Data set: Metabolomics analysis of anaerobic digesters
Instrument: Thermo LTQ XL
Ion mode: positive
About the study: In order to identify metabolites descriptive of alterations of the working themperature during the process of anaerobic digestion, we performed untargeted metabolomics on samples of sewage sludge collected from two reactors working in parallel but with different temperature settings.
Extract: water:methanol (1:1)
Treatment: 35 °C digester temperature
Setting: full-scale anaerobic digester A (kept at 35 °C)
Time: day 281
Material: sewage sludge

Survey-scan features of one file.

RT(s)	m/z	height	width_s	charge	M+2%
1129	139.992	7.1e3	8	-	-
1131	164.103	2.6e4	5	-	-
1131	185.021	7.8e3	6	-	-
1132	140.001	3.2e5	4	1	-
1132	287.116	9.0e4	92	-	-
1132	98.975	1.4e4	22	-	-
1132	60.045	9.2e3	4	-	-
1133	524.304	9.2e3	15	-	-
1133	165.109	2.0e5	26	-	-
1133	164.097	9.5e3	13	-	-
1133	377.006	8.1e3	14	-	-
1134	158.986	1.1e4	13	-	-
1134	398.001	8.7e3	16	-	-
1135	196.952	1.2e5	72	-	-
1135	326.067	1.6e4	28	-	-
1135	611.355	9.1e3	11	-	-
1135	406.202	8.4e3	12	-	-
1136	183.047	1.8e4	15	-	-
1136	325.072	1.7e4	44	-	-
1136	80.993	1.2e4	14	-	-
1136	124.086	1.1e4	64	-	-
1136	164.121	9.5e3	11	-	-
1137	124.095	1.6e4	13	-	-
1137	105.042	9.1e3	4	-	-
1138	164.119	1.1e4	16	-	-
1139	165.965	2.2e4	30	-	-
1140	268.103	1.3e4	13	-	-
1140	164.123	7.2e3	6	-	-
1141	184.045	9.5e3	20	-	-
1141	164.124	7.7e3	5	-	-
1141	194.585	7.4e3	10	-	-
1141	140.001	3.3e5	13	-	-
1141	165.109	2.2e5	15	-	-
1141	206.992	1.2e4	10	-	-
1141	109.075	7.9e3	4	-	-
1142	181.028	3.2e5	32	-	-
1142	120.966	3.2e4	15	-	-
1142	168.122	7.6e3	7	-	-
1143	288.117	1.1e4	32	-	-
1143	139.990	8.0e3	25	-	-
1144	286.107	1.7e4	36	-	-
1144	200.019	1.2e4	12	-	-
1144	96.921	1.0e4	41	-	-
1145	286.121	1.3e4	11	-	-
1145	220.020	8.2e3	8	-	-
1146	326.067	1.8e4	19	-	-
1147	200.027	1.3e4	26	-	-
1147	164.079	1.2e4	14	-	-
1148	64.015	3.0e5	7	-	-
1148	286.118	2.9e4	14	-	-
1148	105.042	1.1e4	5	-	-
1149	158.996	8.2e4	15	-	-
1149	242.087	1.3e4	48	-	-
1150	112.895	2.3e4	17	-	-
1150	114.091	1.8e4	30	-	-
1150	150.094	1.2e4	30	-	-
1150	124.087	1.0e4	12	-	-
1151	64.015	3.2e5	17	-	-
1151	166.106	1.4e5	111	1	-
1151	218.996	1.3e4	44	-	-
1151	199.001	8.7e3	9	-	-
1151	243.287	8.4e3	25	-	-
1152	140.001	2.8e5	22	-	-
1152	241.049	2.7e4	6	-	-
1152	146.094	2.4e4	7	-	-
1152	77.071	1.7e4	17	-	-
1152	82.970	1.6e4	33	-	-
1152	213.934	1.1e4	11	-	-
1152	330.336	1.1e4	30	-	-
1152	306.263	1.1e4	28	-	-
1152	391.224	8.2e3	6	-	-
1152	256.952	7.2e3	28	-	-
1153	507.328	1.7e4	11	-	-
1153	480.279	1.1e4	29	-	-
1153	358.367	1.0e4	26	-	-
1153	107.055	7.9e3	13	-	-
1155	146.093	2.4e4	4	-	-
1155	222.005	1.4e4	16	-	-
1155	98.975	1.1e4	8	-	-
1155	87.091	9.4e3	8	-	-
1156	166.115	9.7e3	23	-	-
1156	256.938	8.2e3	5	-	-
1156	212.086	7.5e3	28	-	-
1157	184.045	1.2e4	26	-	-
1157	131.162	8.4e3	63	-	-
1158	459.350	9.5e3	28	-	-
1158	104.992	8.2e3	31	-	-
1158	268.097	2.1e4	11	-	-
1158	274.273	1.2e4	47	-	-
1158	398.002	8.2e3	18	-	-
1158	194.584	7.2e3	20	-	-
1159	120.966	2.1e4	6	-	-
1160	146.099	1.0e4	22	-	-
1160	158.983	1.0e4	37	-	-
1160	223.005	8.0e3	6	-	-
1161	165.109	2.3e5	24	-	-
1161	268.102	1.2e4	22	-	-
1161	406.202	9.8e3	9	-	-
1162	164.106	5.7e4	14	-	-
1162	286.123	1.1e4	8	-	-
1162	199.180	9.8e3	8	-	-
1167	64.015	3.2e5	4	-	-
1167	546.398	1.5e4	21	-	-
1167	124.086	1.0e4	18	-	-
1167	79.029	7.3e3	7	-	-
1167	100.112	7.1e3	8	-	-
1167	267.171	8.7e3	14	-	-
1167	168.122	8.2e3	11	-	-
1168	109.076	8.0e3	7	-	-
1169	181.028	2.7e5	4	-	-
1169	146.094	2.0e4	12	-	-
1169	325.072	1.8e4	15	-	-
1169	164.121	1.1e4	18	-	-
1170	140.001	3.1e5	18	-	-
1170	64.015	2.7e5	11	-	-
1170	287.116	1.1e5	37	-	-
1170	81.987	3.4e4	26	-	-
1170	414.954	9.1e3	10	-	-
1171	200.017	1.0e4	17	-	-
1171	306.263	8.2e3	6	-	-
1172	164.106	7.6e4	19	-	-
1172	56.049	8.1e3	9	-	-
1173	286.119	3.2e4	6	-	-
1173	316.001	1.1e4	5	-	-
1173	398.001	8.3e3	7	-	-
1173	256.939	7.9e3	12	-	-
1173	503.376	7.9e3	11	-	-
1174	411.321	9.1e3	13	-	-
1175	158.985	1.1e4	31	-	-
1175	164.122	9.5e3	7	-	-
1175	164.123	8.8e3	7	-	-
1176	112.895	2.3e4	57	-	-
1176	80.993	1.1e4	9	-	-
1177	146.094	8.5e3	9	-	-
1178	222.005	1.3e4	23	-	-
1178	372.347	9.3e3	14	-	-
1178	199.180	9.0e3	29	-	-
1178	95.060	8.3e3	6	-	-
1179	164.099	1.1e4	29	-	-
1179	83.060	1.1e4	30	-	-
1180	146.980	1.9e4	8	-	-
1180	243.287	1.2e4	45	-	-
1180	200.027	8.8e3	7	-	-
1180	193.142	8.2e3	23	-	-
1181	316.001	8.5e3	14	-	-
1182	181.028	3.0e5	25	-	-
1182	59.059	3.1e4	6	-	-
1182	168.122	8.2e3	7	-	-
1184	155.154	9.9e3	21	-	-
1184	220.021	7.8e3	11	-	-
1185	74.096	1.2e5	95	-	-
1185	192.141	5.1e4	108	-	-
1185	114.892	1.1e4	11	-	-
1185	139.991	8.0e3	22	-	-
1185	436.254	7.7e3	7	-	-
1185	81.044	9.0e3	4	-	-
1186	165.109	2.5e5	12	-	-
1186	288.117	1.3e4	40	-	-
1187	79.990	9.4e3	10	-	-
1188	326.067	1.3e4	19	-	-
1188	114.091	1.2e4	19	-	-
1188	124.095	1.1e4	4	-	-
1189	146.093	2.0e4	18	-	-
1189	120.966	1.6e4	10	-	-
1189	268.101	1.3e4	9	-	-
1189	104.992	9.2e3	10	-	-
1190	164.097	1.3e4	28	-	-
1190	167.963	9.6e3	22	-	-
1190	330.336	9.1e3	30	-	-
1192	164.079	1.4e4	16	-	-
1193	286.106	1.5e4	22	-	-
1193	104.107	1.2e4	28	-	-
1193	378.321	8.1e3	24	-	-
1194	140.001	2.5e5	11	-	-
1194	165.109	2.3e5	10	-	-
1194	212.086	8.1e3	10	-	-
1194	398.001	1.1e4	17	-	-
1195	64.015	2.8e5	23	-	-
1195	287.116	1.0e5	22	-	-
1195	200.019	1.0e4	6	-	-
1195	80.993	8.4e3	29	-	-
1196	268.097	2.7e4	4	-	-
1196	158.987	7.3e3	4	-	-
1197	325.072	1.6e4	25	-	-
1197	151.096	1.5e4	9	-	-
1197	98.975	1.4e4	28	-	-
1197	105.042	1.2e4	49	-	-
1197	546.399	1.2e4	12	-	-
1197	411.321	1.0e4	37	-	-
1198	114.091	1.4e4	28	-	-
1198	81.044	9.2e3	4	-	-
1198	193.143	8.6e3	22	-	-
1200	165.109	2.7e5	4	-	-
1200	140.001	2.2e5	8	-	-
1200	164.107	7.1e4	11	-	-
1200	164.106	6.2e4	9	-	-
1200	59.066	8.5e3	22	-	-
1200	59.062	7.6e3	10	-	-
1201	164.140	1.6e4	30	-	-
1201	164.079	1.6e4	22	-	-
1201	268.102	1.3e4	21	-	-
1201	278.955	8.0e3	9	-	-
1202	164.120	1.7e4	18	-	-
1202	268.098	1.3e4	6	-	-
1202	326.066	1.1e4	22	-	-
1202	164.128	8.2e3	20	-	-
1202	217.049	7.5e3	28	-	-
1203	207.158	9.1e3	89	-	-
1203	61.047	8.8e3	13	-	-
1206	183.047	1.6e4	35	-	-
1206	306.263	9.2e3	36	-	-
1206	330.336	8.9e3	10	-	-
1207	158.996	5.9e4	5	-	-
1207	81.987	3.2e4	13	-	-
1207	112.896	2.0e4	7	-	-
1208	181.028	2.5e5	76	-	-
1208	96.921	9.9e3	11	-	-
1208	184.045	8.1e3	5	-	-
1209	200.026	1.5e4	4	-	-
1210	146.093	2.4e4	7	-	-
1210	164.103	2.1e4	7	-	-
1210	399.998	1.1e4	12	-	-
1211	81.987	2.7e4	8	-	-
1211	199.180	9.7e3	22	-	-
1212	260.044	1.1e4	7	-	-
1213	158.985	1.1e4	13	-	-
1215	204.141	1.2e4	25	-	-
1215	80.992	9.8e3	16	-	-
1215	200.018	7.9e3	6	-	-
1215	151.096	7.7e3	6	-	-
1216	158.996	5.2e4	36	-	-
1216	325.072	1.7e4	14	-	-
1216	289.113	1.0e4	31	-	-
1217	124.095	1.2e4	12	-	-
1219	256.964	1.9e4	7	-	-
1219	268.103	1.4e4	24	-	-
1219	124.086	1.3e4	31	-	-
1219	286.104	1.0e4	9	-	-
1219	83.060	1.0e4	10	-	-
1220	114.892	1.0e4	15	-	-
1220	286.119	3.7e4	6	-	-
1220	117.113	1.8e4	23	-	-
1220	199.001	8.1e3	14	-	-
1220	155.154	7.4e3	15	-	-
1221	77.071	1.3e4	45	-	-
1221	120.966	1.2e4	7	-	-
1221	98.975	1.2e4	46	-	-
1223	104.992	8.0e3	12	-	-
1225	241.049	1.3e4	40	-	-
1226	124.094	1.9e4	28	-	-
1226	325.073	1.8e4	12	-	-
1226	326.065	9.6e3	13	-	-
1226	372.347	9.4e3	24	-	-
1226	151.096	8.4e3	13	-	-
1226	158.985	8.0e3	15	-	-
1226	77.004	7.5e3	14	-	-
1227	114.091	1.4e4	42	-	-
1227	243.287	9.2e3	12	-	-
1227	378.321	7.3e3	4	-	-
1228	286.107	1.6e4	26	-	-
1228	124.095	9.9e3	20	-	-
1229	567.328	9.2e3	42	-	-
1229	200.026	1.1e4	16	-	-
1230	208.990	9.2e3	18	-	-
1230	240.999	8.4e3	7	-	-
1231	81.987	3.1e4	24	-	-
1231	146.094	1.9e4	10	-	-
1233	165.109	3.0e5	34	-	-
1233	64.015	2.7e5	30	-	-
1234	164.106	6.8e4	14	-	-
1234	96.921	1.1e4	12	-	-
1235	193.141	7.2e3	14	-	-
1236	166.106	1.7e5	95	-	-
1236	88.075	5.7e4	5	-	-
1236	105.042	9.9e3	31	-	-
1238	288.117	1.2e4	36	-	-
1238	294.929	1.1e4	11	-	-
1238	151.096	8.2e3	14	-	-
1240	167.963	8.1e3	23	-	-
1242	146.093	2.2e4	5	-	-
1242	164.121	1.4e4	17	-	-
1242	109.075	8.7e3	19	-	-
1243	286.118	2.8e4	15	-	-
1243	358.367	1.1e4	31	-	-
1243	199.180	8.8e3	13	-	-
1244	172.152	8.2e3	4	-	-
1244	60.045	7.8e3	5	-	-
1244	406.202	7.3e3	10	-	-
1245	81.987	3.1e4	15	-	-
1246	61.047	8.1e3	32	-	-
1246	164.096	8.0e3	7	-	-
1247	326.067	1.7e4	44	-	-
1247	286.107	1.7e4	22	-	-
1247	80.993	1.1e4	16	-	-
1248	507.328	9.7e3	21	-	-
1250	104.106	1.0e4	18	-	-
1251	267.171	8.8e3	20	-	-
1251	141.005	7.1e3	11	-	-
1252	192.141	4.6e4	38	-	-
1252	268.102	1.2e4	44	-	-
1252	328.321	7.7e3	6	-	-
1253	178.125	2.4e4	25	-	-
1253	480.279	9.0e3	19	-	-
1253	198.950	8.9e3	4	-	-
1253	81.044	8.7e3	40	-	-
1253	224.128	7.8e3	32	-	-
1254	165.109	3.0e5	5	-	-
1254	164.140	1.5e4	28	-	-
1255	326.067	1.2e4	17	-	-
1256	306.263	1.1e4	51	-	-
1256	199.180	1.1e4	19	-	-
1256	164.105	4.5e4	4	-	-
1258	261.130	7.1e3	6	-	-
1259	287.116	1.1e5	62	-	-
1259	192.141	5.1e4	96	-	-
1259	158.985	8.0e3	19	-	-
1259	222.163	7.5e3	21	-	-
1260	59.061	2.2e4	7	-	-
1260	406.202	1.1e4	14	-	-
1260	83.060	1.1e4	9	-	-
1261	165.109	3.2e5	5	-	-
1261	105.042	1.1e4	15	-	-
1261	326.069	9.4e3	9	-	-
1261	459.350	8.1e3	45	-	-
1263	288.117	1.4e4	5	-	-
1263	95.023	7.5e3	8	-	-
1264	164.106	8.1e4	10	-	-
1264	124.086	8.2e3	35	-	-
1265	165.109	3.3e5	7	-	-
1265	286.107	1.7e4	18	-	-
1265	242.088	1.0e4	7	-	-
1265	146.093	2.0e4	14	-	-
1265	372.347	8.7e3	36	-	-
1266	287.116	1.1e5	31	-	-
1267	176.139	2.5e4	50	-	-
1268	59.059	2.7e4	5	-	-
1268	326.066	1.0e4	21	-	-
1268	141.004	7.3e3	8	-	-
1269	166.106	1.8e5	12	-	-
1269	104.107	1.1e4	10	-	-
1269	391.284	1.0e4	5	-	-
1270	81.987	2.7e4	33	-	-
1271	164.171	2.0e4	104	-	-
1271	286.119	2.0e4	27	-	-
1272	164.114	8.9e4	8	-	-
1272	207.158	8.6e3	6	-	-
1273	74.096	1.2e5	68	-	-
1273	81.044	1.0e4	20	-	-
1274	64.015	2.5e5	14	-	-
1274	105.042	8.6e3	14	-	-
1274	155.154	8.2e3	13	-	-
1274	194.572	7.1e3	94	-	-
1274	146.094	2.6e4	5	-	-
1274	328.321	8.8e3	16	-	-
1274	195.122	7.2e3	20	-	-
1275	150.094	1.6e4	30	-	-
1275	59.061	1.6e4	3	-	-
1275	83.060	1.0e4	14	-	-
1278	114.892	1.1e4	40	-	-
1279	268.097	2.2e4	11	-	-
1279	406.202	1.0e4	24	-	-
1279	288.117	1.0e4	16	-	-
1279	208.990	7.2e3	13	-	-
1279	281.189	7.1e3	5	-	-
1281	165.109	3.5e5	13	-	-
1281	112.895	2.2e4	22	-	-
1281	286.121	1.9e4	32	-	-
1281	204.141	1.5e4	50	-	-
1281	399.999	8.7e3	24	-	-
1281	60.057	8.0e3	6	-	-
1281	207.159	7.1e3	15	-	-
1282	199.180	8.3e3	14	-	-
1282	131.162	8.1e3	23	-	-
1283	164.106	7.9e4	11	-	-
1283	286.106	1.9e4	23	-	-
1283	164.116	3.2e4	14	-	-
1283	242.087	1.6e4	33	-	-
1283	213.934	8.8e3	23	-	-
1283	590.424	7.8e3	7	-	-
1283	155.154	7.3e3	6	-	-
1284	164.124	1.3e4	32	-	-
1284	507.328	8.7e3	35	-	-
1285	164.106	7.5e4	5	-	-
1286	117.113	1.5e4	7	-	-
1288	164.123	1.3e4	7	-	-
1289	224.128	9.0e3	18	-	-
1290	81.987	2.3e4	10	-	-
1290	286.107	2.2e4	5	-	-
1290	146.095	1.5e4	5	-	-
1291	105.042	7.7e3	18	-	-
1292	567.328	9.8e3	35	-	-
1292	268.102	1.2e4	19	-	-
1292	372.347	1.1e4	29	-	-
1293	165.107	2.0e4	29	-	-
1293	164.140	1.8e4	20	-	-
1293	326.065	1.5e4	4	-	-
1293	124.095	1.4e4	11	-	-
1293	391.284	1.0e4	20	-	-
1293	139.991	7.6e3	9	-	-
1294	64.015	2.3e5	26	-	-
